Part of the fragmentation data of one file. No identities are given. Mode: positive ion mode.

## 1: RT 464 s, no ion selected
**++++ (over 60%)** 278.2
**+++ (25 to 60%)** 199.9 / 234.0 / 276.8 / 277.4 / 278.0 / 281.2 / 286.3 / 298.3
**++ (5 to 25%)** 194.1 / 194.5 / 200.5 / 231.0 / 280.0 / 309.6 / 356.0 / 399.8 / 423.7

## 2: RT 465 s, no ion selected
**++++ (over 60%)** 278.1 / 278.3
**+++ (25 to 60%)** 276.9 / 277.1 / 277.3 / 427.3
**++ (5 to 25%)** 191.2 / 211.1 / 214.3 / 231.1 / 243.1 / 268.1 / 277.5 / 302.9 / 309.2 / 321.2 / 335.0 / 415.9

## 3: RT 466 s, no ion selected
**++++ (over 60%)** 278.3
**++ (5 to 25%)** 200.1 / 242.8 / 260.0 / 277.3 / 277.9 / 278.1 / 309.1
**+ (up to 5%)** 213.9 / 260.2 / 261.0 / 268.3

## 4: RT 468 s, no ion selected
**++++ (over 60%)** 277.9 / 278.2 / 278.4
**+++ (25 to 60%)** 259.8 / 276.9 / 277.1 / 277.3
**++ (5 to 25%)** 193.3 / 194.0 / 200.3 / 201.2 / 232.0 / 243.5 / 260.3 / 260.8 / 261.2 / 279.1 / 305.9

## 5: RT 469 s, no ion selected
**++++ (over 60%)** 260.4 / 278.0 / 278.2
**+++ (25 to 60%)** 276.9 / 277.1 / 277.4
**++ (5 to 25%)** 194.3 / 206.5 / 211.8 / 214.1 / 228.2 / 229.3 / 242.9 / 260.0 / 261.0 / 261.3 / 278.7 / 291.0

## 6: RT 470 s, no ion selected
**++++ (over 60%)** 277.8
**+++ (25 to 60%)** 278.1
**++ (5 to 25%)** 208.1 / 213.9 / 214.4 / 215.2 / 217.3 / 231.0 / 243.0 / 260.1 / 260.8 / 261.0 / 261.2 / 276.7 / 277.0 / 277.3 / 278.4 / 279.3

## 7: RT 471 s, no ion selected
**++++ (over 60%)** 278.0 / 278.2
**+++ (25 to 60%)** 213.9 / 225.1 / 225.3 / 260.2 / 261.1 / 261.3 / 277.1
**++ (5 to 25%)** 194.5 / 259.8 / 260.2 / 260.7 / 276.8 / 277.4 / 279.3 / 280.4 / 416.9

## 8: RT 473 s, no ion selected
**++++ (over 60%)** 277.1 / 277.9 / 278.1 / 278.3
**+++ (25 to 60%)** 242.8 / 260.8 / 276.7 / 277.0 / 277.4 / 279.1
**++ (5 to 25%)** 208.5 / 213.1 / 214.0 / 225.0 / 232.3 / 260.0 / 261.1 / 261.3

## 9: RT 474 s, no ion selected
**++++ (over 60%)** 277.8 / 278.0 / 278.2
**+++ (25 to 60%)** 208.9 / 216.9 / 224.7 / 225.2 / 241.1 / 243.3 / 260.1 / 260.8 / 261.1 / 276.9 / 309.0
**++ (5 to 25%)** 200.0 / 209.1 / 231.2 / 242.9

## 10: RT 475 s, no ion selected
**++++ (over 60%)** 261.3 / 278.0
**+++ (25 to 60%)** 208.2 / 209.4 / 214.1 / 217.3 / 217.9 / 252.7 / 277.0 / 277.2 / 277.4 / 278.3 / 309.2
**++ (5 to 25%)** 194.3 / 202.0 / 224.9 / 225.2 / 226.9

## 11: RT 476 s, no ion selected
**++++ (over 60%)** 242.8 / 278.2 / 302.1
**+++ (25 to 60%)** 194.3 / 208.2 / 208.9 / 211.4 / 216.9 / 217.2 / 217.5 / 232.3 / 240.8 / 242.4 / 260.7 / 263.4 / 277.2 / 278.2 / 340.0

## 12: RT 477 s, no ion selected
**++++ (over 60%)** 194.2 / 207.9 / 216.9 / 242.8 / 260.8 / 278.0
**+++ (25 to 60%)** 194.4 / 208.7 / 210.7 / 211.0 / 225.0 / 261.0 / 265.4 / 277.2 / 278.3 / 307.2 / 307.4 / 340.4

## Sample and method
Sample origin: Homo sapiens
MS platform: ABI Sciex 5500 QTrap
Sample: strain: BT-474; medium: RPMI-1640 with 10% dialyzed FBS; material: breast cancer cells; dose: 0 nM; treatment: vehicle control (untreated); method: HILIC, ZIC-HILIC, triple-quadrupole precursor ion scan m/z 85; time: 24 h
Study: Relative concentrations of acylcarnitines in BT-474 cells treated with FASN inhibitors TVB-2640 and TVB-3166
Repository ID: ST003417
